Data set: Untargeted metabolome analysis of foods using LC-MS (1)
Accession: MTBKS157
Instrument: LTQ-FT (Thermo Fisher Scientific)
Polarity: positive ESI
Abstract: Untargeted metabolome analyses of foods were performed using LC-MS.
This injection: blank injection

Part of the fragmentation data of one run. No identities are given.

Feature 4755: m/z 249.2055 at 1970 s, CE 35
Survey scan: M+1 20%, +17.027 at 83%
mz | RelativeIntensity
100.906 | 8
117.011 | 11
131.106 | 4
171.910 | 7
172.983 | 100
192.930 | 5
203.077 | 4
230.814 | 9

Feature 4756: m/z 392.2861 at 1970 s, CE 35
mz | RelativeIntensity
149.017 | 100
150.000 | 94
167.078 | 46
167.935 | 34
278.861 | 57
279.704 | 75
280.309 | 40
339.731 | 7
347.272 | 17
362.117 | 13
371.899 | 20
374.935 | 17

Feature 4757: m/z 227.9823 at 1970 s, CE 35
mz | RelativeIntensity
186.922 | 100
209.188 | 7

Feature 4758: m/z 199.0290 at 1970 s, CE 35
mz | RelativeIntensity
67.019 | 7
82.886 | 13
85.969 | 7
96.918 | 10
106.967 | 13
111.036 | 16
138.962 | 9
158.014 | 100
181.000 | 21

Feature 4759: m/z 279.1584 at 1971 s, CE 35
mz | RelativeIntensity
126.927 | 4
149.059 | 14
204.864 | 100
237.868 | 5

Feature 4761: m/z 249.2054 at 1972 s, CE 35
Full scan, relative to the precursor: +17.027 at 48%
mz | RelativeIntensity
173.007 | 100
174.974 | 4
209.068 | 6
229.025 | 7
231.036 | 22
233.270 | 7

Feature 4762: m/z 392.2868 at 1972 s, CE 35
mz | RelativeIntensity
148.927 | 83
149.962 | 99
166.994 | 37
259.795 | 15
261.246 | 100
278.817 | 9
280.099 | 54
350.825 | 23

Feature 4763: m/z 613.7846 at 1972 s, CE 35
mz | RelativeIntensity
513.222 | 100
523.385 | 43
595.111 | 57
611.630 | 74

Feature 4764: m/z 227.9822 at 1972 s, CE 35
mz | RelativeIntensity
186.890 | 100

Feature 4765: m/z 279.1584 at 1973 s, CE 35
mz | RelativeIntensity
148.981 | 40
166.917 | 17
204.876 | 100
233.223 | 5
242.730 | 11
260.873 | 7

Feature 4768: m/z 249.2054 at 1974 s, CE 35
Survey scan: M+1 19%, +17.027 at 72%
mz | RelativeIntensity
114.889 | 41
116.929 | 8
172.974 | 100
174.998 | 12
203.032 | 4
230.915 | 11

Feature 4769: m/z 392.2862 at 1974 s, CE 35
mz | RelativeIntensity
126.115 | 17
150.020 | 46
167.018 | 51
260.911 | 51
268.291 | 37
280.214 | 100
287.169 | 11
375.142 | 25

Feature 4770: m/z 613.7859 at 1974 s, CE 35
mz | RelativeIntensity
582.844 | 100
595.571 | 22

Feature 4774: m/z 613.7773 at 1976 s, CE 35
mz | RelativeIntensity
591.684 | 100

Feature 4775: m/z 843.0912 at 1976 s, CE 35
mz | RelativeIntensity
814.755 | 54
821.141 | 100

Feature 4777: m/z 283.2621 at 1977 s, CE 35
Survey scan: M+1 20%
mz | RelativeIntensity
142.996 | 24
176.958 | 14
185.076 | 21
197.149 | 27
265.141 | 100

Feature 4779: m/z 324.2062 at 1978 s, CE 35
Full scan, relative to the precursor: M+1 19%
mz | RelativeIntensity
268.213 | 100

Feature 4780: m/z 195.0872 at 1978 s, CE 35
mz | RelativeIntensity
117.944 | 11
138.025 | 100
153.998 | 7
165.804 | 5
177.115 | 10

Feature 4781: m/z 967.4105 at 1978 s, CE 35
mz | RelativeIntensity
368.670 | 48
907.936 | 52
943.913 | 100

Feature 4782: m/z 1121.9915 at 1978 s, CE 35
mz | RelativeIntensity
667.183 | 14
746.069 | 27
780.025 | 9
878.124 | 36
890.207 | 44
990.098 | 100
1009.029 | 12

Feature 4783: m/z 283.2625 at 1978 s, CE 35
mz | RelativeIntensity
97.030 | 11
109.022 | 10
150.869 | 9
154.974 | 12
165.217 | 7
169.038 | 6
171.138 | 8
192.105 | 13
247.170 | 21
265.138 | 100

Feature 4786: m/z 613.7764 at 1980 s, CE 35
mz | RelativeIntensity
459.177 | 22
506.916 | 92
592.709 | 80
604.436 | 100

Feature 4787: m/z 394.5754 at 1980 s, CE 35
mz | RelativeIntensity
167.159 | 44
263.084 | 49
265.018 | 81
349.038 | 46
353.312 | 100
377.045 | 54

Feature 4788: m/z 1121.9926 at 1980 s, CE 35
mz | RelativeIntensity
745.869 | 5
766.195 | 25
767.152 | 10
778.349 | 10
790.082 | 16
878.324 | 19
879.052 | 5
890.167 | 45
891.181 | 20
990.047 | 100
990.957 | 24

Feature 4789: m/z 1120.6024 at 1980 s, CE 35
mz | RelativeIntensity
766.959 | 18
778.223 | 100
990.378 | 92
1002.685 | 28

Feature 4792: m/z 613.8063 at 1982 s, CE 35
mz | RelativeIntensity
259.545 | 96
531.617 | 100
549.055 | 61
576.776 | 64

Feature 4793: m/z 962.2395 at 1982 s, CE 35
mz | RelativeIntensity
481.853 | 97
942.990 | 100

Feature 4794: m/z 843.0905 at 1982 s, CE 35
mz | RelativeIntensity
796.866 | 100

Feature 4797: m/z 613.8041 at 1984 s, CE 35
mz | RelativeIntensity
604.880 | 100

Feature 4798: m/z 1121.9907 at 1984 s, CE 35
mz | RelativeIntensity
469.166 | 12
575.180 | 9
666.025 | 4
678.855 | 10
766.158 | 9
778.145 | 11
790.241 | 32
799.294 | 4
866.446 | 4
878.125 | 20
879.225 | 19
890.142 | 70
891.177 | 18
970.107 | 10
989.994 | 100
991.290 | 26

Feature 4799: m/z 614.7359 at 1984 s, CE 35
mz | RelativeIntensity
216.938 | 100
375.181 | 28
596.853 | 63

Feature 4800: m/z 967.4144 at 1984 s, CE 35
mz | RelativeIntensity
939.876 | 47
945.748 | 100

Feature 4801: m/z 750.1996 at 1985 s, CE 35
mz | RelativeIntensity
695.796 | 67
731.822 | 100

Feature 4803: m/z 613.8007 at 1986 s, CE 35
mz | RelativeIntensity
554.892 | 33
589.331 | 53
595.209 | 34
596.969 | 100

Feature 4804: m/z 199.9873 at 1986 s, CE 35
mz | RelativeIntensity
94.255 | 6
107.578 | 4
158.872 | 100

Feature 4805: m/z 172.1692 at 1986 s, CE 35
mz | RelativeIntensity
125.871 | 5
130.082 | 8
130.848 | 100
154.021 | 27

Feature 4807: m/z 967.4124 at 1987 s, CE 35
mz | RelativeIntensity
368.236 | 41
639.176 | 31
785.788 | 21
950.067 | 100
961.190 | 91

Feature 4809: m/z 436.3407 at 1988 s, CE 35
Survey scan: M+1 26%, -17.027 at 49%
mz | RelativeIntensity
149.086 | 20
161.036 | 5
261.007 | 11
348.989 | 16
390.989 | 100
391.709 | 10

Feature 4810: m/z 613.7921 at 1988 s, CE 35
mz | RelativeIntensity
309.152 | 67
555.801 | 100

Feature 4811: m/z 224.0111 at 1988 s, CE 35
mz | RelativeIntensity
177.814 | 4
182.912 | 100
206.111 | 7
207.132 | 58

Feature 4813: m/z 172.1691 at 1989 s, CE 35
mz | RelativeIntensity
56.886 | 6
102.978 | 27
131.032 | 100
154.358 | 43
160.974 | 56

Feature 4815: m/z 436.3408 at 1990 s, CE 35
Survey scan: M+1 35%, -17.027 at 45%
mz | RelativeIntensity
314.093 | 17
358.140 | 6
381.404 | 4
390.973 | 100
391.684 | 11

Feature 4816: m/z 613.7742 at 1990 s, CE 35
mz | RelativeIntensity
323.021 | 25
539.097 | 19
569.438 | 65
570.629 | 26
595.329 | 43
596.815 | 35
598.049 | 100

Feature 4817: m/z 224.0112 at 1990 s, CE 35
mz | RelativeIntensity
182.066 | 15
183.003 | 100
192.803 | 7
194.786 | 17
204.097 | 4
206.971 | 32

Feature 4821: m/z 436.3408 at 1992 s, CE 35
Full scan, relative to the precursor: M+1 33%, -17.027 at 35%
mz | RelativeIntensity
322.277 | 11
391.177 | 100

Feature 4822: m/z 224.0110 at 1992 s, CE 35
mz | RelativeIntensity
182.918 | 100
207.184 | 76
207.969 | 9

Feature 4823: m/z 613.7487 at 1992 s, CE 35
mz | RelativeIntensity
566.958 | 31
569.451 | 100

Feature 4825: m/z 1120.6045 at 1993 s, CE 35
mz | RelativeIntensity
402.737 | 100

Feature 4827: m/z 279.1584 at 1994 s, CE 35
mz | RelativeIntensity
149.041 | 8
204.771 | 100
233.124 | 4

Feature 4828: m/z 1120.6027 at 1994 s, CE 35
mz | RelativeIntensity
566.107 | 32
573.377 | 100
990.315 | 57

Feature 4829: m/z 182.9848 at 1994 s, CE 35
mz | RelativeIntensity
141.880 | 100
